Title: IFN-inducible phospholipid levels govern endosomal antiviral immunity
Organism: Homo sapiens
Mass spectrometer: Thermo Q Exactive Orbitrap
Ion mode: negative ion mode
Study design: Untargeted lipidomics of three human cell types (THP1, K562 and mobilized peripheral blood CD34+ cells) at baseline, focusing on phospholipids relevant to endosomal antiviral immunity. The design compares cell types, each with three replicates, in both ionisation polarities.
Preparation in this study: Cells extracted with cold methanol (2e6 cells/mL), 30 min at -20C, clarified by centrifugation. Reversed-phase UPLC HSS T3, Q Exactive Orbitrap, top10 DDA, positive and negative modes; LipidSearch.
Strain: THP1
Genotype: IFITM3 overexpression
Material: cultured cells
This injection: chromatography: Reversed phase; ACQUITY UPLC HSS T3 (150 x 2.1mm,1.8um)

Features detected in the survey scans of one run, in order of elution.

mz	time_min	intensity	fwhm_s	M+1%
223.0205	7.52	4.6e3	18	-
180.8786	7.52	4.5e3	7	-
608.3231	7.53	7.6e3	19	-
845.6145	7.53	4.9e3	5	-
285.2084	7.53	4.9e3	51	-
211.9296	7.53	4.6e3	8	-
210.8490	7.53	4.5e3	18	-
211.0637	7.53	4.4e3	20	-
209.8500	7.53	4.2e3	14	-
195.8553	7.53	4.1e3	7	-
699.5002	7.54	5.5e3	7	-
229.1097	7.54	5.3e3	5	-
593.1624	7.54	4.7e3	5	-
358.9964	7.54	4.7e3	13	-
384.9682	7.54	4.1e3	6	-
502.2962	7.55	2.3e4	4	23
435.2982	7.55	1.6e4	4	-
483.3019	7.55	1.4e4	5	-
511.3062	7.55	1.0e4	3	-
421.2825	7.55	9.6e3	4	-
595.1594	7.55	7.9e3	4	-
280.2376	7.55	4.8e3	5	-
443.3035	7.57	1.6e4	7	29
266.1524	7.57	5.2e3	17	-
223.0289	7.57	4.7e3	23	-
207.1393	7.57	4.5e3	5	-
299.2604	7.58	2.7e4	21	24
585.3672	7.58	2.5e4	5	32
369.3025	7.58	8.4e3	8	-
637.3266	7.58	5.8e3	15	-
213.1136	7.58	5.6e3	78	-
813.5511	7.58	4.4e3	11	-
527.3283	7.59	9.9e3	5	-
172.1058	7.59	8.0e3	30	-
264.1616	7.59	6.4e3	32	-
295.2655	7.59	5.1e3	7	-
311.1366	7.59	4.3e3	13	-
524.3017	7.60	6.6e4	9	31
318.1596	7.60	6.7e3	18	-
266.8632	7.60	4.9e3	8	-
158.0900	7.60	4.8e3	33	-
571.3537	7.61	8.0e3	3	-
452.9560	7.61	4.4e3	5	-
599.3826	7.62	7.4e3	10	-
471.3346	7.62	5.7e3	6	-
566.3489	7.63	8.5e4	4	29
457.3192	7.63	1.2e4	6	-
557.3228	7.63	6.7e3	4	-
580.3646	7.65	8.9e4	4	34
480.3116	7.65	1.6e4	5	-
309.2064	7.65	7.7e3	6	-
503.1507	7.65	5.8e3	21	-
811.5356	7.65	4.1e3	4	-
365.2383	7.66	2.3e4	4	-
327.1284	7.66	2.0e4	6	-
622.3389	7.66	1.4e4	10	34
301.1675	7.66	6.3e3	10	-
337.2070	7.67	4.4e3	19	-
569.3388	7.67	4.3e3	11	-
437.3484	7.68	5.7e3	5	-
394.1766	7.68	4.3e3	9	-
450.3610	7.69	1.5e4	8	40
208.9403	7.69	4.7e3	23	-
391.0227	7.69	4.3e3	33	-
422.3294	7.70	1.3e4	10	-
789.2168	7.70	8.8e3	3	-
1380.9961	7.70	5.0e3	11	-
157.0506	7.70	4.7e3	10	-
355.1599	7.70	4.3e3	4	-
436.3450	7.71	1.8e4	8	-
394.1043	7.71	6.9e3	3	-
411.0957	7.71	5.7e3	6	-
288.9489	7.71	5.3e3	40	-
325.1754	7.71	4.3e3	5	-
325.3127	7.72	5.6e3	51	-
237.1867	7.72	4.7e3	18	-
253.1456	7.72	4.4e3	9	-
255.2473	7.74	6.4e3	19	-
284.9918	7.74	5.4e3	19	-
385.1732	7.75	9.4e3	35	-
577.1683	7.75	5.4e3	6	-
167.0711	7.75	5.1e3	41	-
311.1367	7.75	4.6e3	28	-
327.2344	7.76	8.6e4	5	25
203.9301	7.76	1.1e4	160	-
155.8737	7.76	1.1e4	173	-
160.0724	7.76	6.9e3	16	-
265.2184	7.76	6.7e3	32	-
205.9283	7.76	6.2e3	15	-
157.8716	7.76	5.2e3	51	-
209.1550	7.76	5.1e3	31	-
1165.9903	7.76	4.9e3	5	-
837.5519	7.76	4.9e3	18	-
391.0226	7.76	4.8e3	6	-
206.8510	7.76	4.8e3	9	-
437.1095	7.76	4.7e3	15	-
195.8554	7.76	4.6e3	10	-
210.8491	7.76	4.4e3	5	-
474.3399	7.77	2.3e4	11	37
511.3064	7.77	1.0e4	4	-
489.1926	7.77	4.4e3	6	-
539.3379	7.79	6.2e4	4	27
408.1923	7.79	5.1e3	11	-
452.2804	7.80	5.7e4	5	26
834.5330	7.80	4.9e3	6	-
255.1612	7.80	4.5e3	5	-
158.0819	7.80	4.4e3	14	-
770.5735	7.80	4.4e3	4	-
183.0775	7.80	4.1e3	8	-
638.1487	7.81	1.2e4	3	-
735.1365	7.81	8.4e3	3	60
211.9196	7.81	6.1e3	110	-
155.0822	7.81	4.5e3	14	-
373.0119	7.82	4.5e3	17	-
763.5720	7.82	4.4e3	6	-
266.8632	7.82	4.4e3	4	-
478.2960	7.83	5.0e4	4	29
325.2763	7.83	6.3e3	21	-
172.1422	7.83	5.0e3	99	-
1281.0052	7.83	4.9e3	13	-
341.2713	7.83	4.2e3	8	-
443.3036	7.84	2.1e4	6	26
204.1145	7.84	4.2e3	8	-
599.3830	7.86	9.9e3	6	-
180.9234	7.86	6.9e3	64	-
235.1346	7.86	6.3e3	38	-
523.3331	7.86	5.0e3	12	-
411.0960	7.86	4.6e3	4	-
317.8914	7.87	5.7e3	14	-
210.9317	7.87	5.2e3	49	-
355.1600	7.87	4.2e3	5	-
506.3271	7.88	2.7e4	5	33
648.3530	7.88	1.2e4	6	-
563.3379	7.88	4.7e3	6	-
150.0668	7.89	2.2e4	8	-
409.2647	7.89	1.3e4	4	-
583.3375	7.89	1.2e4	4	-
634.3370	7.89	6.1e3	4	-
1380.9961	7.89	5.4e3	4	-
556.3202	7.89	5.1e3	2	-
227.0418	7.89	5.0e3	10	-
205.9283	7.89	4.7e3	6	-
1165.9918	7.89	4.6e3	4	-
561.3826	7.90	6.1e3	3	-
394.1765	7.90	5.4e3	12	-
791.5668	7.90	4.2e3	22	-
163.8400	7.90	4.1e3	11	-
772.5889	7.93	4.2e3	6	-
489.2798	7.94	1.4e4	3	28
613.3984	7.94	1.1e4	6	-
152.0348	7.94	4.3e3	24	-
268.2374	7.94	4.2e3	13	-
268.0695	7.94	4.2e3	15	-
437.2697	7.95	1.2e4	34	-
432.1965	7.95	5.0e3	33	-
201.1134	7.96	5.7e3	12	-
158.0819	7.96	5.4e3	18	-
475.1764	7.96	4.6e3	8	-
211.0636	7.96	4.2e3	6	-
353.2018	7.96	4.1e3	34	-
255.2473	7.97	6.8e3	15	-
203.9910	7.97	5.8e3	19	-
471.3348	7.98	8.7e3	9	-
158.9777	7.98	4.7e3	6	-
425.1829	7.98	4.2e3	7	-
539.3380	8.00	3.6e4	4	-
585.3442	8.00	1.7e4	4	-
325.1682	8.00	1.6e4	20	-
205.1097	8.00	4.8e3	4	-
1281.0041	8.00	4.5e3	4	-
303.2343	8.01	4.4e4	6	29
150.0668	8.01	1.7e4	12	-
196.9023	8.01	5.6e3	27	-
1165.9920	8.01	4.8e3	12	-
230.1405	8.01	4.7e3	11	-
215.1293	8.01	4.6e3	22	-
237.1867	8.01	4.6e3	12	-
223.0828	8.01	4.2e3	9	-
266.8632	8.01	4.2e3	7	-
457.3193	8.02	1.9e4	5	33
651.3430	8.02	1.7e4	19	48
255.0888	8.02	6.5e3	10	-
311.1518	8.02	5.0e3	10	-
361.2615	8.03	5.9e3	3	-
271.1928	8.03	4.8e3	16	-
160.9791	8.03	4.6e3	27	-
158.0900	8.04	4.1e3	8	-
325.2763	8.06	6.9e3	18	-
249.0788	8.06	5.7e3	5	-
521.2911	8.06	4.7e3	15	-
407.9170	8.06	4.4e3	9	-
349.2764	8.07	7.1e3	5	-
297.0484	8.07	6.0e3	2	-
269.8622	8.07	4.6e3	10	-
266.1525	8.07	4.6e3	17	-
168.1028	8.07	4.5e3	14	-
256.2009	8.07	4.1e3	14	-
156.0662	8.07	4.1e3	10	-
325.6693	8.08	8.1e3	19	-
487.2876	8.08	6.2e3	4	-
